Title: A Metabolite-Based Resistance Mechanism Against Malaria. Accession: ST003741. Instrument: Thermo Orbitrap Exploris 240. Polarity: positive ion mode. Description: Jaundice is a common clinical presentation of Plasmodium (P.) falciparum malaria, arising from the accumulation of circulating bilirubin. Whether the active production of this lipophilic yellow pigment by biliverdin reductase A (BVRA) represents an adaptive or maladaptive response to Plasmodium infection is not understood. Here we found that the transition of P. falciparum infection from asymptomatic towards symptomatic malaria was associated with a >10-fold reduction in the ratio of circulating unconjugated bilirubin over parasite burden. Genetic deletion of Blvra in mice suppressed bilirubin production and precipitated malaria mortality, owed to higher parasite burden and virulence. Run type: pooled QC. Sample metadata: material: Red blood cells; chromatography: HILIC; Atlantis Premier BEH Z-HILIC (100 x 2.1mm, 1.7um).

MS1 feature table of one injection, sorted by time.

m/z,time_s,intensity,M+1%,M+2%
586.3366,744,3.1e5,58,-
843.7214,744,7.6e4,-,-
194.1172,745,3.7e5,-,-
621.8550,745,7.7e4,70,-
194.1172,747,3.5e5,-,-
841.2224,747,1.8e5,-,-
841.3887,747,1.5e5,-,-
843.6664,747,6.3e4,-,-
890.6464,748,1.3e5,-,-
371.0357,748,7.3e4,-,-
117.1384,752,1.4e5,-,-
797.2121,752,1.2e5,-,-
274.1030,754,1.0e5,-,-
796.9480,754,9.8e4,-,-
276.1185,760,2.1e5,13,-
191.0659,762,7.5e4,-,-
843.7769,762,6.3e4,-,-
213.0900,767,8.5e4,-,-
759.5017,767,6.2e4,-,-
243.1573,768,1.4e5,24,-
797.3162,770,7.1e4,-,-
219.1336,772,5.9e4,-,-
843.8332,772,5.8e4,-,-
244.1651,773,3.9e5,13,-
797.3697,773,7.7e4,-,-
74.0979,773,6.6e4,-,-
890.7646,774,2.1e5,-,-
797.2638,774,1.1e5,-,-
891.1768,774,8.5e4,-,-
757.5007,774,6.0e4,-,-
203.2226,775,1.2e5,-,-
129.1384,775,1.2e5,-,-
103.1228,775,8.6e4,-,-
890.5288,776,1.3e5,-,-
614.3462,776,1.0e5,104,-
114.0547,778,8.7e4,-,-
142.0261,779,2.6e5,-,-
194.1172,780,4.6e5,-,-
495.1007,780,1.6e5,-,-
70.0649,780,1.4e5,-,-
298.0963,780,7.8e4,-,-
118.0860,781,4.9e5,-,-
175.1120,781,1.4e5,-,-
890.7053,782,2.3e5,-,-
797.2109,782,1.6e5,-,-
896.5271,782,7.2e4,-,-
896.4676,782,5.8e4,-,-
797.1583,783,2.5e5,-,-
841.1101,783,1.8e5,-,-
797.0000,783,1.6e5,-,-
890.4693,783,1.2e5,-,-
213.0744,783,1.0e5,-,-
197.1005,784,3.5e5,-,-
158.0921,784,3.1e5,-,-
567.1653,784,1.1e5,-,-
857.3676,784,1.1e5,66,-
852.3047,784,1.0e5,-,-
757.4496,784,9.5e4,-,-
846.6632,784,7.7e4,-,-
615.0149,784,7.6e4,-,-
840.3317,784,7.3e4,-,-
116.0704,784,4.0e5,-,-
70.0650,784,4.0e5,-,-
130.0972,784,3.2e5,-,-
295.0772,784,2.8e5,-,-
180.1353,784,2.8e5,-,-
447.2066,784,2.4e5,-,-
841.0560,784,1.1e5,-,-
846.7193,784,1.0e5,-,-
757.1506,784,9.6e4,-,-
757.2007,784,9.6e4,-,-
799.2637,784,9.0e4,-,-
469.1886,784,8.4e4,-,-
896.3515,784,7.7e4,-,-
857.7691,784,7.6e4,-,-
840.9986,784,7.4e4,-,-
896.6438,784,6.7e4,-,-
261.1303,784,6.1e4,-,-
841.2218,785,2.7e5,-,-
157.1081,785,1.6e5,-,-
127.0976,785,1.6e5,-,-
112.0867,785,1.5e5,-,-
129.1132,785,1.5e5,-,-
797.3694,785,1.4e5,-,-
857.5685,785,1.4e5,-,-
355.2502,785,1.3e5,-,-
857.1667,785,1.0e5,-,-
182.1358,785,9.3e4,-,-
779.6995,785,8.2e4,-,-
799.4220,785,8.1e4,-,-
843.3868,785,7.7e4,121,-
621.3178,785,7.7e4,-,-
852.1380,785,7.4e4,123,-
393.3384,785,6.3e4,-,-
506.9954,785,6.1e4,-,-
175.1234,786,4.7e5,8,54
175.1224,786,3.0e5,12,86
779.6079,786,1.8e5,-,-
375.2232,786,1.3e5,-,-
757.3513,786,1.2e5,-,-
175.1277,786,1.0e5,-,-
188.1152,786,9.4e4,-,-
757.3010,786,8.0e4,-,-
843.6663,786,6.9e4,-,-
311.0511,786,6.2e4,-,-
545.1835,786,6.1e4,-,-
841.5558,787,1.4e5,-,-
857.4685,787,1.3e5,-,-
857.2668,787,1.2e5,-,-
779.5173,787,8.4e4,-,-
843.4454,787,6.0e4,108,-
797.0524,788,1.6e5,-,-
757.4005,788,1.2e5,-,-
218.9838,788,9.2e4,-,-
508.0019,788,6.4e4,-,-
666.1307,789,8.6e4,-,-
237.9544,789,6.6e4,-,-
796.8941,790,1.1e5,-,-
392.8814,790,6.6e4,-,-
190.9569,791,1.1e5,-,-
188.9573,791,1.1e5,-,-
373.9108,791,8.8e4,-,-
335.9311,791,8.3e4,-,-
528.8377,791,6.6e4,-,-
430.8609,792,2.0e5,-,-
293.9068,792,6.0e4,-,-
249.0713,793,1.3e5,-,-
332.8842,793,8.7e4,-,-
273.1382,794,6.9e4,-,-
236.9566,794,6.8e4,-,-
452.8429,794,6.4e4,-,-
275.9340,795,7.5e4,-,-
248.0872,795,5.9e4,-,-
308.0636,796,1.5e5,-,-
799.3692,796,8.4e4,-,-
294.9045,796,6.8e4,-,-
358.0292,799,7.7e4,-,-
779.6992,802,6.6e4,-,-
169.0944,803,1.4e5,-,-
857.3681,803,8.3e4,-,-
84.0805,804,5.0e5,6,-
213.0978,804,2.5e5,-,-
136.1061,804,1.5e5,-,-
89.0973,804,1.1e5,-,-
152.1293,804,6.9e4,-,-
759.3014,806,6.5e4,-,-
757.4511,807,9.9e4,-,-
759.4016,807,7.0e4,-,-
757.6011,808,6.0e4,-,-
86.0962,809,1.4e5,-,-
103.1227,810,1.2e5,-,-
757.0010,810,6.5e4,-,-
840.9994,810,6.2e4,-,-
233.1856,810,5.9e4,-,-
364.0647,811,6.5e4,-,-
375.3211,812,2.0e5,25,-
205.1179,812,1.8e5,-,-
425.1959,812,6.6e4,-,-
262.9065,812,6.2e4,-,-
262.1393,813,1.0e5,-,-
891.1771,813,5.9e4,-,-
349.2076,814,1.2e5,-,-
118.0860,815,4.9e5,-,-
489.1139,816,5.9e5,17,-
337.1713,816,3.1e5,13,-
261.0366,818,6.2e4,-,-
237.0155,819,8.3e4,-,-
219.0050,819,7.9e4,-,-
889.7047,819,7.3e4,-,-
857.2677,819,7.3e4,-,-
846.8318,819,7.3e4,-,-
243.0261,820,6.2e4,-,-
374.3007,821,1.2e5,25,-
273.0366,821,1.1e5,-,-
896.3503,821,6.8e4,-,-
351.2055,822,5.2e5,17,-
798.1045,822,8.3e4,-,-
757.5022,823,1.2e5,-,-
893.2935,823,9.7e4,-,-
174.1598,823,9.1e4,-,-
838.7759,823,7.8e4,41,-
887.4113,823,6.8e4,-,-
759.3010,823,6.6e4,-,-
218.2223,824,1.1e5,-,-
842.1120,824,1.0e5,-,-
893.1171,824,8.4e4,-,-
275.0376,824,7.5e4,-,-
759.2507,824,7.1e4,-,-
841.8904,824,6.7e4,-,-
147.1620,825,1.8e5,-,-
146.1609,825,1.2e5,-,-
373.0142,825,8.0e4,-,-
721.2868,825,7.9e4,-,-
842.4986,825,7.3e4,93,-
888.2910,825,7.2e4,-,-
155.0788,825,7.0e4,-,-
837.9983,825,6.8e4,-,-
203.2227,826,5.9e5,13,-
225.1264,826,5.9e5,9,-
357.2162,826,3.6e5,-,-
799.1585,826,1.8e5,-,-
134.0940,826,1.4e5,-,-
265.1867,826,1.4e5,-,-
840.7232,826,1.3e5,-,-
483.1221,826,1.1e5,-,-
138.1137,826,8.8e4,-,-
401.1104,826,7.8e4,-,-
385.1453,826,7.1e4,-,-
843.9988,826,6.8e4,-,-
321.1063,826,6.3e4,-,-
887.4658,826,6.1e4,-,-
896.7606,826,6.1e4,-,-
129.1384,826,3.7e5,-,-
797.3698,826,1.7e5,-,-
133.1006,826,1.1e5,-,-
112.1119,826,1.0e5,-,-
857.1679,826,8.1e4,-,-
723.3840,826,7.5e4,-,-
177.0607,826,7.4e4,-,-
890.0575,826,6.8e4,-,-
796.2637,826,6.4e4,-,-
840.1636,826,6.3e4,-,-
890.3512,827,6.1e4,-,-
838.7186,828,9.2e4,-,-
757.0500,829,7.4e4,-,-
842.8875,829,6.9e4,-,-
846.6086,829,6.7e4,-,-
798.4209,830,6.9e4,-,-
842.7209,830,6.8e4,-,-
894.2317,830,6.6e4,-,-
846.8299,830,6.3e4,-,-
185.0763,831,1.6e5,-,-
374.3006,831,1.0e5,-,-
838.8303,831,8.5e4,-,-
842.2774,831,8.2e4,40,-
844.4408,831,6.2e4,-,-
794.9449,832,6.1e4,-,-
842.3335,833,1.0e5,-,-
843.8896,833,9.6e4,-,-
799.6330,833,6.7e4,-,-
894.1108,833,6.5e4,-,-
279.0928,833,6.3e4,-,-
837.2734,833,6.0e4,-,-
799.4748,834,9.5e4,-,-
843.9442,834,8.7e4,-,-
889.8806,834,7.1e4,-,-
347.1666,835,1.3e5,-,-
206.0548,835,8.1e4,-,-
889.6451,836,9.1e4,-,-
505.1524,837,5.9e4,-,-
721.5257,838,6.7e4,-,-
335.1919,838,2.3e5,-,-
887.4090,838,6.5e4,-,-
843.2187,838,6.4e4,-,-
794.8406,838,6.4e4,-,-
840.8889,838,6.3e4,-,-
801.3133,838,5.9e4,-,-
721.2388,839,1.2e5,-,-
759.4515,839,8.5e4,-,-
838.0523,839,8.2e4,-,-
142.9478,839,6.5e4,-,-
796.3681,839,5.9e4,-,-
324.0585,840,1.2e5,-,-
842.8320,840,6.3e4,-,-
890.3528,840,6.3e4,-,-
721.4299,840,6.0e4,-,-
319.1606,841,2.0e5,-,-
891.1761,841,1.4e5,-,-
798.2104,841,7.2e4,-,-
838.6634,841,6.9e4,-,-
844.7187,841,6.3e4,-,-
756.4999,843,7.3e4,-,-
723.4309,844,1.0e5,-,-
850.1673,844,9.6e4,-,-
798.4208,844,7.8e4,-,-
837.9976,844,6.1e4,-,-
798.2619,844,6.1e4,-,-
194.1171,845,3.4e5,-,-
838.7763,845,9.7e4,-,-
779.6993,845,9.3e4,-,-
889.6441,845,9.0e4,-,-
842.8880,845,8.9e4,-,-
794.5758,845,7.8e4,-,-
896.7607,845,6.3e4,-,-
723.3365,845,5.9e4,-,-
323.0655,846,6.0e4,-,-
857.1668,847,7.1e4,-,-
608.0877,848,3.2e5,22,-
838.9975,848,8.7e4,-,-
896.7038,848,8.2e4,-,-
630.0695,848,7.2e4,-,-
375.3210,849,1.4e5,-,-
800.1033,849,6.5e4,-,-
840.1640,849,6.0e4,-,-
796.3152,850,8.8e4,-,-
891.8219,850,7.7e4,-,-
844.8314,850,7.3e4,-,-
756.3993,850,6.2e4,-,-
74.0949,851,1.2e5,-,-
844.6637,851,1.0e5,-,-
842.1100,851,7.1e4,-,-
319.1606,851,3.2e5,-,-
798.3675,851,1.4e5,-,-
798.9990,851,1.2e5,-,-
779.7909,851,9.3e4,-,-
889.9397,851,7.7e4,-,-
896.2899,851,7.5e4,-,-
291.1294,851,6.6e4,-,-
887.4680,851,6.3e4,-,-
799.1053,852,1.3e5,-,-
893.5291,852,8.6e4,-,-
850.3908,852,8.4e4,-,-
888.1733,852,7.2e4,-,-
796.0509,852,6.8e4,-,-
894.1724,852,6.4e4,-,-
799.7902,852,6.4e4,-,-
842.8326,852,6.1e4,-,-
891.1170,853,2.3e5,-,-
757.5011,853,2.2e5,-,-
843.6101,853,2.2e5,-,-
799.6854,853,1.5e5,-,-
797.7890,853,1.0e5,-,-
756.5500,853,8.7e4,-,-
846.6076,853,8.3e4,95,-
893.9964,853,8.2e4,-,-
891.4683,853,7.6e4,-,-
794.7879,853,7.5e4,-,-
894.3486,853,7.4e4,-,-
758.7006,853,6.7e4,-,-
842.9445,853,6.4e4,-,-
842.3868,854,1.2e5,-,-
796.1570,854,9.3e4,-,-
796.4732,854,7.4e4,-,-
796.3687,854,7.2e4,-,-
723.3829,855,9.0e4,-,-
846.9966,855,8.9e4,-,-
721.0958,855,6.8e4,-,-
850.3359,855,6.7e4,-,-
843.1646,856,9.4e4,-,-
800.2075,856,9.2e4,-,-
887.9382,856,7.3e4,-,-
441.1100,856,6.0e4,-,-
838.9422,857,1.4e5,-,-
844.4959,857,1.2e5,-,-
800.3137,857,1.1e5,-,-
794.6827,857,9.2e4,-,-
723.1922,857,6.2e4,-,-
721.3822,858,1.0e5,-,-
843.1081,858,6.7e4,-,-
204.1339,858,6.6e4,-,-
798.1573,859,8.2e4,-,-
802.4186,859,6.0e4,-,-
797.6314,860,9.4e4,75,-
838.1647,860,7.8e4,-,-
887.2307,860,7.4e4,-,-
894.5819,860,6.9e4,-,-
857.0659,860,6.3e4,-,-
896.7603,861,9.7e4,-,-
844.2174,861,8.7e4,-,-
886.4630,861,6.9e4,-,-
797.4746,862,1.7e5,-,-
805.7401,862,9.4e4,-,-
894.3477,862,9.2e4,-,-
794.1570,862,8.0e4,-,-
888.0550,862,7.5e4,-,-
891.5274,862,7.0e4,-,-
797.5783,862,6.4e4,-,-
687.0811,863,1.5e5,-,-
840.6655,863,1.2e5,-,-
888.4671,863,8.5e4,-,-
841.9993,863,8.4e4,-,-
894.4076,863,7.0e4,-,-
844.6076,863,1.7e5,-,-
892.1147,863,1.6e5,-,-
757.6522,863,1.2e5,-,-
798.5789,863,1.2e5,-,-
896.4069,863,1.1e5,-,-
261.0365,863,1.1e5,-,-
891.2948,863,9.2e4,-,-
798.2625,863,9.1e4,-,-
756.4491,863,7.6e4,-,-
799.9966,863,6.9e4,-,-
839.8304,863,6.5e4,-,-
799.7351,863,6.2e4,-,-
798.3154,864,1.5e5,-,-
889.8812,864,1.3e5,-,-
844.0546,864,1.0e5,-,-
718.0107,864,8.2e4,-,-
888.2319,864,8.0e4,-,-
850.2234,864,7.2e4,-,-
839.2775,864,6.6e4,-,-
893.7034,865,1.2e5,-,-
888.2912,865,1.1e5,-,-
838.7199,865,9.1e4,-,-
893.8183,865,6.4e4,-,-
840.8332,865,6.1e4,-,-
850.1693,866,1.3e5,-,-
234.1444,866,1.1e5,-,-
887.9965,866,9.7e4,68,-
847.1075,866,7.2e4,-,-
